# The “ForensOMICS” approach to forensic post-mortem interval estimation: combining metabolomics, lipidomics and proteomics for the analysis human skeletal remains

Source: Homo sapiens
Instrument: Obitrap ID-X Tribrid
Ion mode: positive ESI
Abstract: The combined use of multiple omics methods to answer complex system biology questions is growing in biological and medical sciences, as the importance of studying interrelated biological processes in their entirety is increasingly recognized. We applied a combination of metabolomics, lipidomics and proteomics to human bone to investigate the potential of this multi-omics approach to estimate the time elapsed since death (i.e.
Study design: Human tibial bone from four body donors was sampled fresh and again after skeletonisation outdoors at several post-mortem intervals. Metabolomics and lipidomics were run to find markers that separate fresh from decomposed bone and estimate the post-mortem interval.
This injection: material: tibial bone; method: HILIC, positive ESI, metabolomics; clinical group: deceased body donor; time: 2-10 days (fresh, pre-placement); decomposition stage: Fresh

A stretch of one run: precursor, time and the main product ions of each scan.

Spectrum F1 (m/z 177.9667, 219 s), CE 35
strong (>30%): 60.9488 88.0210 88.0599 91.0538 119.0484

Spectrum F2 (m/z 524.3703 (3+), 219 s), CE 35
strong (>30%): 184.0727 524.3707
medium (5-30%): 173.4609 507.4246
weak (<5%): 133.0849 160.0397 170.1767 177.8981 267.1916 278.3274 283.1749 328.8159 469.9547 506.3591 519.6677 647.4859

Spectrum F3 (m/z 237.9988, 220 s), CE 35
strong (>30%): 63.8751 68.6048 77.5458 79.8628 110.0542 114.6875 139.5656 147.3443 147.3538 147.3644 147.3725 171.0027 173.4613 189.4258

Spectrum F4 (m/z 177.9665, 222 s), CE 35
strong (>30%): 57.9090 68.0293 88.0211 91.0537 119.0490 123.0907 133.8626

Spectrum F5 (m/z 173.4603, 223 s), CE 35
strong (>30%): 55.0539 72.9367 73.0644 115.0749 171.9402

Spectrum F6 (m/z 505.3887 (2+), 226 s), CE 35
strong (>30%): 133.0852 173.4562 173.4657 177.1114
medium (5-30%): 199.1244 221.1378 235.2539 246.8732 253.6165 332.5619 362.2206 416.4398 425.8524 503.3067 503.5588 508.7431 545.5660 547.3298 591.3664 652.4108 774.8433 866.4144

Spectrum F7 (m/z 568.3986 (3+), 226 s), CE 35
strong (>30%): 147.3369 147.3448 147.3530 147.3622 147.3705 147.3788 167.0670 173.4564 173.4636 177.1108 177.7913 178.7818 199.0232 201.2503 225.0316 234.6384 275.0099 551.4485 580.2258 641.7869 919.5740 1598.9541

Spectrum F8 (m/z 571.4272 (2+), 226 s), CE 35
strong (>30%): 133.0852 177.1112 428.7610
medium (5-30%): 115.6679 117.0906 126.4893 131.0696 134.0883 173.4566 173.4637 177.8145 182.8820 199.1243 210.5116 341.3396 386.3724 397.2438 458.0920 483.8269 563.4106 642.0711 993.7421

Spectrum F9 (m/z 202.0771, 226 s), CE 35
strong (>30%): 202.0770
weak (<5%): 59.9119 101.9709 132.9690

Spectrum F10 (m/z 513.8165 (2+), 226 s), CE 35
strong (>30%): 133.0851 336.8019 341.3046 381.8002 421.8055 439.8155 485.8224 489.8046
medium (5-30%): 173.4611 177.1112 221.1376 283.1736 309.8131 396.8109 397.7939 403.7944 404.8158 426.7972 444.8217 457.8273 471.7948 477.2960

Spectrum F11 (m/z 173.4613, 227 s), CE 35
strong (>30%): 55.0540 73.0645 105.0179 115.0747 166.9368

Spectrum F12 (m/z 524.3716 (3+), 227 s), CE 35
strong (>30%): 133.0852 173.4562 173.4654 184.0726 507.4231
medium (5-30%): 172.4952 177.1116 184.0640 221.1365 262.8462 283.1736 293.0926 298.6322 333.0727 373.0891 435.5798 586.4164 609.4216 662.2553 790.0587 851.5003 1149.7745

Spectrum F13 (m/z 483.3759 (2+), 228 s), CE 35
strong (>30%): 118.1672 133.0854 147.3357 147.3454 147.3543 147.3653 147.3742 147.3847 153.6152 173.4611 173.9934 177.1112 198.6707 243.7877 284.1767 388.7868 883.2512
medium (5-30%): 110.3181 112.0129 114.4759 120.7659 130.5963

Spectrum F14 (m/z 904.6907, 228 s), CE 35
strong (>30%): 117.0905 117.1359 133.0855 158.9198 177.1106 365.0658 365.2579 587.4784 594.0678 673.1654 732.4445 888.6713

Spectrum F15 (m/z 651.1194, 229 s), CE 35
strong (>30%): 89.0592 90.8928 93.0102 120.9247 243.9189 293.8867 467.3458 492.7673

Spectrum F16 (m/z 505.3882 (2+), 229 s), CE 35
strong (>30%): 133.0852 173.4564 173.4656 177.1113 362.2212
medium (5-30%): 117.8491 143.5145 146.2712 162.5033 169.9053 170.5048 174.5460 199.1250 210.0782 221.1377 289.5258 429.5998 467.7059 482.8094 547.3322 591.3594 635.3827

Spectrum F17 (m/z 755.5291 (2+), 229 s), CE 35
strong (>30%): 133.0852 173.4603
medium (5-30%): 131.0697 144.8176 149.0187 177.1122 180.8361 196.5155 197.5408 209.9767 219.8237 234.6287 240.8967 276.7044 408.7551 485.9161 781.3980 810.8026 883.4246 930.6494 1091.2946 1481.5579

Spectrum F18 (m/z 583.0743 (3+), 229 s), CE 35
strong (>30%): 173.4545 173.4639
medium (5-30%): 145.8088 151.3819 177.1115 190.0737 243.3058 348.6769 589.3098 1583.8823

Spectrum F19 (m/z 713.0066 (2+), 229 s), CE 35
strong (>30%): 133.0854 133.2522 144.7896 144.8388 146.6438 147.3384 147.3466 147.3570 147.3665 147.3750 150.9822 152.8483 153.6857 153.8257 163.0535 173.4592 187.2375 188.9109 201.1317 208.3992 261.1806 418.6761

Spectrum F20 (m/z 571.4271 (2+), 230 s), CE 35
strong (>30%): 133.0853 173.4607
medium (5-30%): 109.2226 117.0904 134.8053 141.9702 145.1030 146.2247 160.9267 175.9917 177.1113 186.2215 194.2590 208.8019 221.1374 341.3410 353.2155 428.7628 483.2944 563.4131 657.2089 761.5809

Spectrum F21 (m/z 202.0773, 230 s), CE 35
strong (>30%): 202.0769
medium (5-30%): 173.4637
weak (<5%): 55.2382 76.4322 86.6010 91.6011 102.2652 128.0859 145.1991 162.0335

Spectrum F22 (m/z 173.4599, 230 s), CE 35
strong (>30%): 52.1749 53.4612 55.5446 56.1518 56.6824 90.1558 94.6769 108.6670 112.9407 173.4582

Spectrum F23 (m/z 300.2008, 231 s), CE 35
strong (>30%): 76.1023 100.1034 142.1222 160.1325 219.0342 240.2312

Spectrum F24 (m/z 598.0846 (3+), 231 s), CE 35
strong (>30%): 151.0697 152.2427 159.0939 165.3560 173.4641 177.1105 192.5023 238.4059 243.8859 258.8080 273.0973 329.1884 439.1236 474.2943 528.9210 612.9779 639.0868 774.5592 1032.5632 1105.6174 1368.9307 1634.7129

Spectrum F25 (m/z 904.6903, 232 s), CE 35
strong (>30%): 102.9416 115.9573 133.0854 183.8260 196.1047 237.8449 247.2292 648.7709 807.0494 823.4382 838.6658

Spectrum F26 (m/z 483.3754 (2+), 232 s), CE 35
strong (>30%): 133.0851 173.4590
medium (5-30%): 108.6854 140.9981 151.3319 158.3218 170.1620 177.1115 222.6449 257.8344 283.1746 284.1774 340.2090 340.7104 346.6960 392.9491 452.1102 549.3121 613.0264 617.6292 809.6285 813.5458

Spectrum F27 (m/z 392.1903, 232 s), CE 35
strong (>30%): 392.1900
medium (5-30%): 92.0795 195.1446 224.7955 320.2399 325.8404 347.1680
weak (<5%): 218.7959

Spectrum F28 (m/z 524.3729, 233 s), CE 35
strong (>30%): 89.0593 133.0853 177.1116 184.0722 199.1252 272.2535 323.0950 348.2302 395.9015 411.0459 507.4269 517.0139
medium (5-30%): 115.0706

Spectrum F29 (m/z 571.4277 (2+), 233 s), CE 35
strong (>30%): 133.0853 173.4562 173.4657
medium (5-30%): 134.0886 142.2493 146.9678 157.8367 171.8006 175.2953 177.1112 177.1461 189.1819 199.1257 199.9127 202.7410 221.1373 222.3822 249.5051 563.9166 611.0939 807.1946 1137.7964

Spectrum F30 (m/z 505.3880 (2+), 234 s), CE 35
strong (>30%): 133.0852 136.0751 173.4560 173.4656 177.1113 195.1119 221.1373
medium (5-30%): 223.1068 240.4032 251.1026 282.1436 312.1554 356.3408 362.2212 362.7237 429.2114 447.2230 457.2074 459.5151 468.0136 547.3316 635.3877

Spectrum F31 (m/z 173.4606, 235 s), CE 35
strong (>30%): 65.0622 70.0647 72.0804 98.0708 99.0740 117.0853 121.9028 169.9553

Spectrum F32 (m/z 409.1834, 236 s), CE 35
strong (>30%): 100.0439 101.0400 144.0503 226.0732 244.0835 300.1097
medium (5-30%): 69.0718 85.9719 145.0470 157.0665 193.0878 291.2757 305.0608

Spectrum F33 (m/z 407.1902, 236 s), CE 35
strong (>30%): 65.0149 69.9596 90.0780 107.0485 177.9398 204.0637 407.1904

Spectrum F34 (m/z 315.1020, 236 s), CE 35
strong (>30%): 315.1018
weak (<5%): 61.9739 65.9660 68.0281 69.9943 88.1118 108.0312 112.9296 157.0349 212.2000

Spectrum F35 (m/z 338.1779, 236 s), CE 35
strong (>30%): 77.9599 95.0856 115.0859 168.8324 168.9677 277.1469

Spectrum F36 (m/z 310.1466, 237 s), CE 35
strong (>30%): 101.0400 145.0468 157.0660
medium (5-30%): 115.0364 117.0155 119.0504 127.0556 175.0766 201.0729 219.0834 293.1201
weak (<5%): 75.0436 83.0488 93.0544 133.0471 163.0580

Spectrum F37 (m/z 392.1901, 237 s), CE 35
strong (>30%): 392.1898
medium (5-30%): 374.1796
weak (<5%): 69.9060 71.0851 119.9450 123.0146 160.1323 208.1048 236.1360 301.9689 347.1683 364.1895

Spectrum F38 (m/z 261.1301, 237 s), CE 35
strong (>30%): 261.1299
medium (5-30%): 82.0423 85.8735 177.0220 188.0823

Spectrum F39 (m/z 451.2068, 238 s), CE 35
strong (>30%): 83.1026 115.9409 435.6668

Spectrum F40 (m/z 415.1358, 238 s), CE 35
strong (>30%): 415.1351
medium (5-30%): 215.0684
weak (<5%): 70.0647 135.1349 198.8278 212.8024 384.7935

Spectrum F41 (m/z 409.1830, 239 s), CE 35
strong (>30%): 157.0664 226.0725 244.0831 300.1096 409.1826
medium (5-30%): 75.8947 100.0434 101.0401 136.1463 144.0506 147.9117 159.0139 188.0568 193.0873 277.2584

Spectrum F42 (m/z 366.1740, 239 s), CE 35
strong (>30%): 366.1742
weak (<5%): 76.0250 125.9542 144.0579 250.1164 321.1535 348.1621

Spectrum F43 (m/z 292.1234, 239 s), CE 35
strong (>30%): 100.0436 101.0400 144.0503 157.0660
medium (5-30%): 57.0332 88.9768 114.0399 140.9864 156.0698 200.0763 218.1407 269.1346

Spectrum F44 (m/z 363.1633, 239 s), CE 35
strong (>30%): 363.1636
medium (5-30%): 66.0759 70.0340 70.9559 210.7613 248.2005 326.2072

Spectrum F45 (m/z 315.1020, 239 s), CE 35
strong (>30%): 315.1015
weak (<5%): 66.0937 173.4575 246.2682

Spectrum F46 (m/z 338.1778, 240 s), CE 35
strong (>30%): 67.0208 70.0647 92.1245 109.9730 308.1199 325.7049

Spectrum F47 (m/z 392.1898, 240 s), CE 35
strong (>30%): 392.1900
medium (5-30%): 160.1322 259.1694 374.1807
weak (<5%): 67.0197

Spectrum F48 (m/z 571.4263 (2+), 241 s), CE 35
strong (>30%): 133.0853 173.4564 173.4685 177.1113
medium (5-30%): 135.8508 158.4337 168.2122 186.6353 192.4333 196.6911 226.7186 268.7504 280.9609 283.1734 318.8760 385.8590 479.1291 636.3815 805.9047 878.4130 960.8265 1024.2538

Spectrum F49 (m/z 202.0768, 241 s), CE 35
strong (>30%): 202.0770
medium (5-30%): 173.4620
weak (<5%): 58.3676 69.1513 71.6141 80.1062 81.8257 87.3089 115.7518 126.2971 137.9798 175.3644

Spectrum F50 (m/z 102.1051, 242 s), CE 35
strong (>30%): 102.1021
medium (5-30%): 60.0553 60.0804 85.0756

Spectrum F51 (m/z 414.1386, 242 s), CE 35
strong (>30%): 70.0648 89.0593 98.0595 114.8728 133.0684 133.0854 160.1900 181.0956 234.1412 266.1124 308.2602 391.9879

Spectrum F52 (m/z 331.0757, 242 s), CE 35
strong (>30%): 98.9838 147.3581 147.3671 173.4636
medium (5-30%): 81.4395 110.5768 111.0175 147.3299 147.3393 147.3491 147.3763 173.4557 175.8317 257.3434

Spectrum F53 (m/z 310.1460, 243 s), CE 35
strong (>30%): 72.0682 101.0400 144.9983 145.0466 157.0660 158.8903 165.9352 166.9344 278.3502

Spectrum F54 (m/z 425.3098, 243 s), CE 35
strong (>30%): 70.9392 75.0672 134.8338 205.9695 250.8919 331.0272

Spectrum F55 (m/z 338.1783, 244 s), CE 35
strong (>30%): 70.5465 97.6199 117.2475 147.3353 147.3457 147.3558 147.3649 147.3752 147.3839 173.4583 230.0069 278.4615 278.8968

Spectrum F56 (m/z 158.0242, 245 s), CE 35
strong (>30%): 59.9706 94.0260 129.9162 131.1176 158.0239

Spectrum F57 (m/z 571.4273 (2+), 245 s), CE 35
strong (>30%): 133.0853 173.4613 177.1114 428.7604
medium (5-30%): 117.0903 134.0889 147.3358 147.3445 147.3537 147.3647 147.3720 149.2830 149.5101 171.4453 221.1376 264.1720 266.1678 689.1328 722.4400 805.1717 947.5804 1017.2145

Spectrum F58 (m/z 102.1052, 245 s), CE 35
strong (>30%): 60.0804 102.1020
medium (5-30%): 60.0553 85.0756

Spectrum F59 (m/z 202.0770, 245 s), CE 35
strong (>30%): 202.0769
medium (5-30%): 173.4604
weak (<5%): 53.2307 56.6724 58.8405 58.9283 61.6521 65.1372 66.3085 89.5483 116.5047 118.7002 121.3459 167.3488 189.9441 199.5276

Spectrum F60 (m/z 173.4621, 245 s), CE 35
strong (>30%): 52.6746 54.6567 85.0280 91.4892 95.4665 126.9659 130.6148 136.9873 147.3380 147.3468 147.3566 147.3664 147.3771 147.3847 173.4645

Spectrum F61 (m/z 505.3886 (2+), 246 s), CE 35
strong (>30%): 133.0852 147.3473 147.3577 147.3682 173.4621 177.1114 221.1367 362.2208 547.3306
medium (5-30%): 125.1880 144.1222 147.3376 147.3769 147.3867 147.5002 156.5689 248.6462 266.9918 341.3425 444.5826 503.3079 511.6677

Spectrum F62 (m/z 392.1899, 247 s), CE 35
strong (>30%): 89.0592 120.0803 138.9974 191.0919 267.2527 339.9536 378.6566

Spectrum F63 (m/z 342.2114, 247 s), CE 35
strong (>30%): 173.4559 173.4650
medium (5-30%): 97.7686 102.5892 128.8281 143.6184 256.7007 291.9796 322.0345 323.5320
